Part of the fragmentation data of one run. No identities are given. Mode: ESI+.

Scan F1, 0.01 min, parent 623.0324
m/z (Th):
125.9654, 269.9253, 287.9354, 289.9316, 290.9161, 291.9274, 311.9369, 329.9488, 331.9451, 333.9398, 349.9552, 351.9527, 353.9477, 371.9605, 373.9555, 393.9642, 395.9594, 413.9713, 415.9673, 455.9828, 457.9791, 475.9897, 477.9865, 478.9810, 540.0045, 541.0079, 558.0157, 623.0324
I:
5, 5, 5, 8, 4, 4, 4, 4, 13, 5, 4, 9, 5, 4, 5, 25, 4, 15, 14, 20, 9, 25, 40, 5, 95, 11, 34, 100

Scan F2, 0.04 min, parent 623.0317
m/z (Th):
125.9655, 269.9241, 287.9358, 289.9313, 290.9163, 331.9444, 351.9521, 353.9461, 373.9584, 393.9641, 395.9596, 413.9717, 415.9670, 455.9830, 457.9795, 475.9902, 477.9853, 478.9839, 540.0042, 541.0070, 558.0146, 623.0317
I:
4, 4, 4, 7, 4, 13, 10, 4, 4, 22, 4, 14, 14, 18, 7, 22, 39, 4, 89, 11, 30, 100

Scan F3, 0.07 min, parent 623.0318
m/z (Th):
269.9244, 289.9316, 290.9163, 291.9264, 331.9449, 333.9399, 351.9514, 353.9475, 393.9644, 395.9612, 413.9713, 415.9682, 455.9836, 457.9796, 475.9906, 477.9854, 478.9854, 540.0040, 541.0061, 558.0154, 623.0318
I:
4, 6, 5, 5, 12, 4, 8, 5, 20, 4, 13, 13, 19, 8, 23, 37, 5, 91, 11, 32, 100

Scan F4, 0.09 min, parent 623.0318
m/z (Th):
269.9243, 289.9326, 290.9161, 291.9270, 329.9482, 331.9446, 333.9412, 351.9511, 353.9487, 373.9586, 393.9641, 395.9591, 413.9709, 415.9673, 455.9834, 457.9798, 475.9901, 477.9857, 540.0045, 541.0071, 558.0155, 559.0157, 623.0318
I:
4, 6, 4, 4, 4, 12, 5, 9, 4, 4, 21, 4, 14, 13, 19, 6, 23, 36, 91, 10, 31, 4, 100

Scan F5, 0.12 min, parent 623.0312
m/z (Th):
269.9244, 289.9319, 290.9155, 291.9280, 329.9481, 331.9440, 351.9520, 352.9352, 353.9463, 393.9648, 395.9600, 413.9715, 415.9671, 455.9833, 457.9783, 475.9897, 477.9857, 478.9821, 540.0042, 541.0076, 558.0157, 623.0311
I:
4, 7, 5, 4, 4, 11, 8, 4, 4, 22, 5, 13, 12, 19, 7, 20, 35, 4, 87, 11, 29, 100

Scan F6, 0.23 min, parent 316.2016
m/z (Th):
81.0386, 84.0482, 85.0329, 99.0140, 102.0628, 103.0686, 115.0144, 116.0157, 123.0904, 126.0338, 128.0830, 144.0436, 159.0436, 160.0484, 176.0697, 184.0558, 184.1511, 216.1064, 217.1113, 238.0749, 240.0867, 296.0846, 316.2015
I:
11, 12, 5, 13, 96, 8, 19, 6, 31, 4, 9, 6, 48, 4, 34, 4, 5, 100, 8, 4, 8, 4, 42

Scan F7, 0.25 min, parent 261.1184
m/z (Th):
172.0927, 184.0574, 185.0625, 198.0717, 199.0804, 200.0535, 200.0891, 228.0855, 229.0892, 261.1174
I:
14, 11, 13, 23, 18, 17, 22, 75, 5, 100

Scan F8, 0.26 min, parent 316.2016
m/z (Th):
81.0377, 84.0489, 85.0335, 87.0123, 95.0543, 99.0147, 102.0623, 103.0652, 115.0119, 121.0752, 123.0901, 124.0950, 126.0288, 128.0817, 144.0419, 145.0265, 159.0430, 160.0466, 176.0720, 184.1544, 198.0729, 210.0373, 216.1054, 217.1094, 238.0720, 240.0887, 260.1334, 282.0643, 296.0802, 316.2011
I:
12, 8, 2, 2, 2, 11, 100, 6, 21, 2, 37, 4, 6, 9, 7, 3, 44, 6, 19, 3, 6, 2, 91, 14, 9, 3, 2, 2, 5, 41

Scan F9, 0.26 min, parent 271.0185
m/z (Th):
65.0044, 68.0152, 92.0191, 96.0145, 108.0162, 109.0211, 110.0312, 116.0011, 155.9892, 156.9922, 170.0744, 177.9537, 198.0726, 226.0668, 271.0186
I:
7, 2, 34, 3, 100, 7, 5, 13, 79, 6, 2, 2, 4, 3, 2

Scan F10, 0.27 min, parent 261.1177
m/z (Th):
131.0479, 156.0603, 172.0537, 172.0905, 173.0967, 184.0562, 185.0639, 198.0734, 199.0811, 200.0514, 200.0870, 201.0585, 201.0891, 213.0620, 228.0866, 229.0898, 230.0934, 261.1164
I:
3, 3, 6, 27, 4, 27, 16, 37, 40, 36, 48, 4, 5, 4, 100, 21, 4, 28

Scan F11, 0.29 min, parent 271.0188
m/z (Th):
65.0038, 80.0170, 92.0190, 93.0221, 108.0161, 109.0194, 110.0319, 116.0007, 155.9889, 156.9915, 177.9533
I:
5, 3, 50, 3, 100, 6, 5, 13, 70, 4, 2

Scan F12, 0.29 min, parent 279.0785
m/z (Th):
92.0191, 93.0250, 95.0303, 107.0318, 108.0162, 109.0196, 110.0319, 122.0450, 123.0526, 124.0609, 125.0454, 125.0635, 155.9889, 156.9916, 186.0139, 187.0161, 204.0259, 205.0286, 206.0226, 213.0965, 214.0993, 279.0783
I:
25, 3, 5, 3, 62, 3, 3, 9, 3, 100, 3, 6, 51, 3, 33, 3, 58, 4, 2, 22, 3, 14

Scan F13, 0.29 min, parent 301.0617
m/z (Th):
81.0379, 84.0511, 93.0021, 99.0165, 102.0628, 105.0425, 107.0585, 108.0174, 115.0132, 116.0008, 120.0204, 123.0901, 133.0419, 135.0565, 136.0145, 143.0723, 145.0254, 148.0267, 155.9881, 159.0431, 182.0380, 183.0403, 183.9864, 199.0782, 202.0888, 210.0417, 210.0732, 216.1068, 217.1133, 226.0072, 231.0417, 238.0707, 239.0729, 240.0845, 270.1006, 301.0616
I:
17, 8, 11, 8, 36, 6, 8, 10, 12, 13, 24, 15, 8, 6, 21, 11, 11, 9, 12, 24, 8, 5, 18, 5, 40, 14, 22, 29, 5, 5, 5, 100, 19, 5, 30, 40

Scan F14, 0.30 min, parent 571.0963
m/z (Th):
155.9888, 226.0094, 271.0187, 279.0792, 285.0098, 293.0021, 301.0619, 302.0651, 303.0580
I:
6, 3, 2, 2, 2, 15, 100, 15, 5

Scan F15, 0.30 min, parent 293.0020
m/z (Th):
84.0485, 91.0253, 108.0162, 168.0607, 180.0643, 190.1052, 191.0673, 200.0534, 201.0560, 201.0957, 204.0230, 215.0699, 216.0747, 217.0805, 228.0853, 229.0870, 236.0562, 254.0645, 268.0479, 268.0839, 289.9988
I:
14, 18, 15, 22, 18, 18, 22, 19, 21, 16, 15, 19, 34, 17, 15, 24, 100, 13, 31, 29, 22

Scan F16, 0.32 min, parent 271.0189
m/z (Th):
65.0040, 68.0141, 80.0168, 92.0191, 93.0224, 108.0163, 109.0194, 110.0321, 116.0008, 155.9889, 156.9923
I:
3, 2, 3, 50, 3, 100, 7, 7, 13, 64, 4

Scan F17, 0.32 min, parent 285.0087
m/z (Th):
65.0039, 80.0169, 92.0191, 93.0229, 108.0162, 109.0196, 110.0320, 129.9914, 131.9888, 155.9890, 156.9917, 157.9853
I:
4, 2, 47, 3, 100, 5, 6, 11, 3, 83, 4, 2

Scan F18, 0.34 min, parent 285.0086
m/z (Th):
65.0040, 80.0167, 92.0191, 93.0231, 108.0162, 109.0192, 110.0320, 129.9917, 131.9891, 155.9889, 156.9916, 157.9859
I:
4, 2, 52, 3, 100, 5, 6, 10, 3, 66, 4, 2

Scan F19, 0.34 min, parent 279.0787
m/z (Th):
65.0047, 92.0191, 93.0245, 95.0301, 107.0321, 108.0164, 109.0200, 110.0312, 122.0453, 123.0525, 124.0608, 125.0465, 125.0624, 155.9891, 186.0135, 204.0258, 205.0292, 213.0962, 238.0726, 279.0789
I:
2, 30, 2, 7, 2, 69, 3, 4, 8, 3, 100, 4, 6, 39, 20, 50, 4, 21, 3, 9

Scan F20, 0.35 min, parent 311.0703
m/z (Th):
92.0190, 108.0163, 109.0195, 127.0246, 141.0292, 154.0386, 155.0462, 155.9889, 156.0544, 156.9919, 157.0258, 157.0569, 173.0377, 218.0063, 230.0640, 245.0885, 311.0700
I:
13, 36, 2, 4, 3, 9, 6, 36, 100, 2, 2, 6, 8, 9, 5, 11, 17

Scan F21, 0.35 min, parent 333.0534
m/z (Th):
127.0229, 156.0534, 311.0739, 331.1983, 333.0518
I:
7, 5, 5, 9, 100

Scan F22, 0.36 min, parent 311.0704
m/z (Th):
92.0192, 108.0163, 109.0199, 127.0246, 141.0293, 154.0385, 155.0459, 155.9890, 156.0544, 156.9917, 157.0265, 157.0572, 173.0379, 218.0064, 230.0644, 245.0885, 311.0699
I:
16, 41, 3, 4, 5, 11, 6, 34, 100, 2, 3, 6, 9, 9, 5, 10, 14

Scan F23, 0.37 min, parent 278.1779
m/z (Th):
84.0490, 91.0236, 92.0271, 103.0254, 105.0413, 106.0450, 115.0269, 117.0430, 118.0463, 128.0364, 129.0443, 141.0459, 153.0471, 154.0549, 155.0630, 156.0667, 178.0575, 179.0650, 180.0688, 190.0586, 191.0666, 192.0719, 193.0814, 203.0676, 204.0750, 205.0831, 206.0864, 207.0984, 216.0758, 217.0839, 218.0921, 219.0956, 231.1007, 233.1168, 234.1204, 278.1777
I:
6, 41, 3, 4, 53, 5, 10, 63, 5, 3, 22, 9, 4, 2, 40, 5, 26, 36, 5, 5, 100, 25, 16, 25, 29, 56, 8, 6, 3, 9, 70, 12, 5, 98, 17, 53

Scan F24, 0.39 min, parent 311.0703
m/z (Th):
92.0193, 108.0163, 127.0237, 141.0282, 154.0386, 155.0456, 155.9892, 156.0545, 157.0251, 157.0567, 173.0372, 210.0365, 218.0061, 230.0642, 238.0704, 239.0744, 245.0881, 282.0626, 311.0696
I:
14, 36, 3, 4, 10, 4, 34, 100, 2, 5, 7, 3, 9, 4, 10, 2, 8, 4, 15

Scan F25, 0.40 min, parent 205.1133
m/z (Th):
103.0266, 127.0273, 128.0364, 129.0474, 165.0488, 178.0582, 179.0635, 189.0499, 190.0578, 191.0608, 192.0735, 202.0593, 203.0672
I:
6, 6, 3, 3, 3, 18, 7, 18, 17, 6, 4, 59, 100

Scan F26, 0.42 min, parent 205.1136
m/z (Th):
103.0261, 128.0363, 165.0488, 178.0589, 189.0506, 190.0575, 202.0590, 203.0663
I:
4, 7, 12, 20, 14, 26, 51, 100

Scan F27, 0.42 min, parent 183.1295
m/z (Th):
72.0470, 73.0522, 84.9279, 97.9395, 113.9360, 118.9151, 131.9489, 141.9379, 150.9364, 165.9583
I:
100, 5, 6, 28, 17, 5, 6, 4, 4, 4

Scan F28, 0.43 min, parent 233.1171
m/z (Th):
91.0240, 92.0271, 103.0245, 105.0420, 113.9355, 115.0267, 117.0431, 128.0370, 129.0438, 141.0465, 142.0534, 149.9169, 153.0479, 154.0528, 155.0378, 155.0633, 156.0673, 165.0500, 178.0568, 179.0639, 189.0510, 190.0589, 191.0664, 192.0722, 202.0615, 203.0676, 204.0747, 205.0834, 206.0856, 215.0667, 216.0737, 217.0849, 218.0920, 219.0951, 231.1015, 233.1167
I:
48, 4, 7, 22, 4, 14, 37, 4, 15, 18, 4, 5, 6, 7, 6, 27, 4, 8, 27, 12, 6, 19, 90, 28, 16, 62, 69, 54, 6, 8, 12, 34, 100, 16, 5, 49

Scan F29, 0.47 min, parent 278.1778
m/z (Th):
84.0493, 91.0237, 92.0276, 103.0254, 105.0412, 106.0456, 115.0269, 117.0429, 118.0467, 129.0439, 141.0454, 142.0514, 153.0485, 154.0548, 155.0630, 156.0658, 178.0576, 179.0649, 180.0690, 190.0584, 191.0663, 192.0722, 193.0820, 194.0861, 203.0681, 204.0754, 205.0832, 206.0859, 207.0983, 217.0844, 218.0921, 219.0953, 231.1014, 233.1171, 234.1207, 278.1774
I:
8, 46, 5, 5, 58, 5, 11, 71, 5, 25, 9, 3, 4, 3, 42, 4, 27, 36, 5, 6, 100, 26, 15, 3, 32, 36, 56, 6, 3, 11, 69, 9, 5, 81, 12, 39

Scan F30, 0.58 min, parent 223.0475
m/z (Th):
73.0126, 91.0274, 130.9771, 132.9880, 136.9848, 151.0006, 153.9828, 154.9992, 155.9959, 164.9641, 169.0135, 174.9615, 176.9611, 178.9426, 178.9816, 189.0040, 190.9822, 191.9816, 192.9796, 194.9793, 196.9540, 207.0150, 208.0157, 208.9940, 209.9937, 210.9913, 214.9684
I:
4, 3, 3, 3, 2, 6, 2, 2, 2, 5, 15, 2, 4, 3, 3, 4, 59, 8, 6, 5, 6, 59, 8, 100, 13, 8, 2

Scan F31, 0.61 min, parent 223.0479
m/z (Th):
73.0130, 130.9740, 151.0022, 169.0137, 189.0030, 190.9830, 191.9837, 196.9578, 207.0150, 208.0161, 208.9942, 209.9978, 214.9703
I:
7, 5, 7, 7, 5, 75, 9, 5, 71, 9, 100, 12, 7

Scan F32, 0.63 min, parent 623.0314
m/z (Th):
269.9245, 289.9317, 322.0953, 323.0992, 331.9433, 333.9393, 351.9530, 353.9471, 393.9642, 413.9712, 415.9677, 455.9828, 457.9785, 475.9904, 477.9855, 540.0043, 541.0052, 558.0152, 623.0317
I:
4, 5, 70, 14, 9, 4, 6, 4, 16, 11, 12, 15, 5, 16, 32, 81, 9, 26, 100

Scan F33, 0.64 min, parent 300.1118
m/z (Th):
184.0915, 212.0901, 213.0935, 268.0837, 269.0867, 270.0894, 286.0953
I:
7, 14, 2, 100, 15, 2, 6

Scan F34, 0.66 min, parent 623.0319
m/z (Th):
289.9320, 322.0949, 323.0986, 331.9445, 351.9518, 353.9467, 373.9575, 393.9644, 395.9601, 413.9720, 415.9664, 455.9829, 457.9785, 475.9904, 477.9858, 540.0042, 541.0071, 558.0148, 623.0318
I:
7, 49, 9, 10, 7, 4, 4, 18, 4, 11, 11, 18, 6, 19, 31, 84, 11, 27, 100

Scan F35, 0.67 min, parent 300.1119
m/z (Th):
184.0922, 212.0900, 213.0925, 268.0835, 269.0874, 270.0901, 286.0944
I:
7, 13, 2, 100, 13, 3, 5

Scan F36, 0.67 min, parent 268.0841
m/z (Th):
123.0535, 168.0556, 184.0921, 185.0962, 186.0993, 196.0940, 212.0888, 213.0938, 268.0829
I:
3, 2, 73, 5, 3, 5, 58, 8, 100

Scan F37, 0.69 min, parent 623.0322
m/z (Th):
289.9313, 322.0951, 323.0984, 331.9448, 351.9517, 393.9641, 395.9587, 413.9710, 415.9666, 455.9835, 457.9791, 475.9904, 477.9863, 478.9801, 540.0046, 541.0066, 558.0154, 623.0314
I:
6, 32, 6, 9, 6, 19, 4, 12, 11, 16, 4, 17, 32, 4, 86, 9, 26, 100

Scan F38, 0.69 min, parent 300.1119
m/z (Th):
184.0934, 212.0903, 213.0938, 268.0837, 269.0878, 286.0951
I:
7, 13, 2, 100, 17, 5

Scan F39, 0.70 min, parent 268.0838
m/z (Th):
124.9931, 184.0919, 185.0956, 196.0912, 212.0891, 213.0908, 268.0832
I:
6, 65, 8, 6, 47, 5, 100

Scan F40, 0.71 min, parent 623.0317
m/z (Th):
269.9229, 287.9354, 289.9316, 290.9159, 291.9277, 322.0936, 329.9493, 331.9452, 333.9394, 351.9518, 353.9476, 373.9577, 393.9641, 413.9707, 415.9665, 455.9834, 457.9797, 475.9898, 477.9858, 478.9771, 540.0051, 541.0068, 558.0150, 623.0314
I:
4, 4, 7, 5, 4, 5, 4, 11, 4, 8, 4, 4, 20, 13, 12, 17, 5, 21, 35, 4, 93, 11, 31, 100

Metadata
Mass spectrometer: impact HD
Run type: pooled QC
Data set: Moorena bouillonii extracts
Tags: Cyanobacterium, Moorena bouillonii
